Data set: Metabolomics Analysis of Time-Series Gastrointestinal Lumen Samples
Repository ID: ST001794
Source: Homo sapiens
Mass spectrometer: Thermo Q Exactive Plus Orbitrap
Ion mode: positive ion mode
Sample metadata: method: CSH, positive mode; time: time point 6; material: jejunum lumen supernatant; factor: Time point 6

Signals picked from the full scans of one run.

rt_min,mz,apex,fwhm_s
9.95,319.2452,9.9e4,2
9.95,337.2555,9.0e4,4
9.95,431.2395,8.5e4,9
9.95,130.1538,8.1e4,12
9.96,252.0468,2.4e5,39
9.96,159.0271,1.6e5,5
9.96,252.2331,1.3e5,4
9.97,626.3510,1.6e5,6
9.97,198.1968,1.3e5,4
9.97,215.1058,1.1e5,7
9.97,140.9978,1.1e5,10
9.97,198.9575,9.8e4,16
9.97,158.0643,9.5e4,4
9.98,196.1805,1.5e5,5
9.98,218.1524,1.2e5,7
9.98,336.2310,1.0e5,4
9.98,451.3627,9.7e4,6
10.00,233.1221,9.4e4,5
10.02,214.1449,5.1e5,3
10.02,378.2994,1.4e5,8
10.02,214.0570,1.0e5,4
10.02,159.0272,1.3e5,3
10.02,160.0317,1.1e5,5
10.03,214.0644,2.0e5,6
10.03,602.8624,1.2e5,4
10.03,130.1537,8.2e4,4
10.04,214.1096,3.3e5,10
10.04,588.8213,1.1e5,3
10.04,215.0364,1.0e5,10
10.05,213.2289,1.7e5,8
10.05,196.2221,8.1e4,3
10.06,214.0678,2.2e5,7
10.06,181.1705,1.2e5,4
10.06,350.2317,1.1e5,3
10.07,548.8309,9.5e4,5
10.07,124.0874,9.2e4,8
10.07,854.8307,9.0e4,10
10.08,214.1132,1.5e5,4
10.08,198.2373,9.4e4,7
10.08,178.1235,1.1e5,6
10.08,687.6080,9.0e4,4
10.09,666.8381,1.0e5,3
10.10,669.5611,2.2e5,5
10.10,196.1809,1.6e5,21
10.10,180.1026,1.6e5,5
10.10,228.2336,9.7e4,16
10.11,196.1622,1.3e5,13
10.11,140.9974,1.3e5,4
10.11,228.1971,9.9e4,5
10.11,416.3748,9.4e4,10
10.12,214.0301,4.6e5,5
10.12,685.5347,1.1e5,4
10.12,524.8455,9.5e4,20
10.13,341.3178,1.6e5,5
10.13,670.5643,1.1e5,4
10.13,372.0481,8.9e4,5
10.14,198.1967,1.3e5,5
10.14,278.2492,8.8e4,17
10.14,158.0353,1.4e5,39
10.14,232.1150,1.1e5,56
10.16,744.8541,1.4e5,10
10.16,480.8424,1.2e5,4
10.16,802.8133,9.8e4,5
10.17,292.2268,1.3e5,2
10.17,532.8600,9.8e4,4
10.18,354.8960,1.6e5,2
10.18,214.9576,1.6e5,5
10.18,140.9977,1.4e5,3
10.20,352.2473,1.8e5,11
10.20,172.1339,1.2e5,5
10.21,215.1058,1.2e5,12
10.22,198.1969,1.3e5,8
10.22,456.8579,9.7e4,4
10.23,159.0273,1.6e5,23
10.23,431.2401,1.1e5,2
10.23,712.8380,1.0e5,7
10.23,285.2914,1.0e5,5
10.23,398.8992,1.3e5,2
10.23,161.0075,9.7e4,4
10.23,228.1971,9.6e4,3
10.25,401.3755,9.9e4,4
10.26,214.0299,4.1e5,6
10.26,419.3172,9.6e4,3
10.26,196.1622,1.4e5,11
10.27,336.2521,4.4e5,44
10.27,695.5764,2.1e5,4
10.27,231.1308,8.7e4,4
10.28,422.3283,1.2e5,3
10.29,214.0678,1.9e5,10
10.29,448.3520,1.2e5,2
10.30,177.0221,9.9e4,3
10.30,854.8296,9.9e4,18
10.30,252.2331,9.8e4,32
10.31,140.9976,1.3e5,6
10.31,199.1814,1.0e5,19
10.31,122.0969,1.0e5,5
10.32,158.0217,1.2e5,4
10.32,140.9976,9.7e4,7
10.34,180.1602,1.4e5,7
10.34,366.3746,1.4e5,10
10.34,278.2492,9.6e4,5
10.35,214.0646,1.6e5,4
10.35,353.2679,9.6e4,7
10.36,124.0874,1.1e5,5
10.36,196.1599,1.6e5,37
10.36,158.0200,1.3e5,13
10.38,218.1524,1.1e5,3
10.39,173.0792,2.6e5,153
10.39,321.2609,1.8e5,5
10.39,718.8552,1.1e5,9
10.39,167.0346,1.0e5,4
10.39,332.2211,9.8e4,3
10.39,346.8821,9.4e4,3
10.39,177.0222,9.2e4,4
10.39,140.0688,1.0e5,2
10.39,196.1203,1.0e5,8
10.39,381.2992,9.8e4,3
10.39,290.2700,8.2e4,9
10.40,210.0593,1.5e5,6
10.40,360.3250,1.2e5,7
10.40,256.0474,9.0e4,6
10.41,786.8427,1.3e5,9
10.42,227.9560,1.3e5,6
10.42,214.1165,1.1e5,4
10.42,209.2021,1.7e5,15
10.42,490.8714,1.3e5,15
10.42,241.2230,1.2e5,5
10.42,186.0450,9.1e4,2
10.42,614.8209,8.4e4,3
10.43,196.1806,1.8e5,6
10.43,178.1345,1.3e5,11
10.43,140.9978,9.8e4,3
10.44,284.2787,9.7e4,4
10.45,694.8356,9.9e4,3
10.45,558.8595,8.9e4,10
10.45,237.0767,1.8e5,36
10.45,319.2451,1.2e5,6
10.46,158.0364,1.3e5,2
10.48,431.9190,1.2e5,3
10.48,346.8824,1.2e5,5
10.49,196.1807,1.6e5,6
10.49,805.5530,1.1e5,4
10.50,469.3307,1.5e5,2
10.50,352.2473,1.5e5,8
10.50,215.1058,1.3e5,20
10.51,197.1682,1.1e5,24
10.51,372.0481,1.0e5,3
10.51,140.1269,9.1e4,4
10.51,159.0272,1.2e5,12
10.52,142.0043,3.9e5,4
10.52,228.1971,9.4e4,9
10.52,687.5503,9.2e4,4
10.53,302.1415,1.4e5,4
10.54,310.2387,1.3e5,5
10.54,257.1692,1.0e5,7
10.54,196.1220,8.4e4,3
10.54,671.5765,2.2e5,5
10.54,158.0639,9.5e4,11
10.54,332.2206,9.2e4,2
10.55,198.2362,9.7e4,11
10.55,260.0949,8.5e4,3
10.56,394.2943,9.2e4,9
10.57,264.9297,9.7e4,9
10.58,234.1162,9.3e4,5
10.59,1167.9169,1.8e5,5
10.59,828.7483,1.2e5,5
10.60,801.7195,2.8e5,5
10.60,750.7961,9.6e4,4
10.60,280.1635,9.3e4,3
10.60,1533.2922,9.1e4,3
10.61,842.7632,4.8e5,5
10.61,385.3479,2.6e5,5
10.61,214.1095,2.4e5,4
10.61,367.3371,2.0e5,6
10.61,857.7815,1.9e5,4
10.61,799.6952,1.9e5,4
10.61,546.8333,1.5e5,6
10.61,619.5083,1.9e5,6
10.61,1168.9215,1.5e5,4
10.61,196.1598,1.5e5,4
10.62,140.9975,1.2e5,26
10.62,158.0197,1.2e5,9
10.63,198.1967,1.3e5,4
10.64,214.0678,1.9e5,5
10.64,481.2554,8.8e4,9
10.65,149.0603,8.9e4,4
10.66,214.1129,1.8e5,15
10.66,214.0630,1.5e5,4
10.66,760.8259,1.1e5,6
10.66,215.1501,9.9e4,4
10.66,802.8140,9.2e4,3
10.67,196.2221,1.1e5,11
10.67,214.0302,5.5e5,4
10.67,252.2330,1.0e5,4
10.67,363.9312,8.8e4,11
10.68,196.1598,1.4e5,3
10.68,142.1595,1.2e5,4
10.69,218.1523,1.2e5,3
10.70,157.9908,1.1e5,5
10.70,197.1681,8.5e4,3
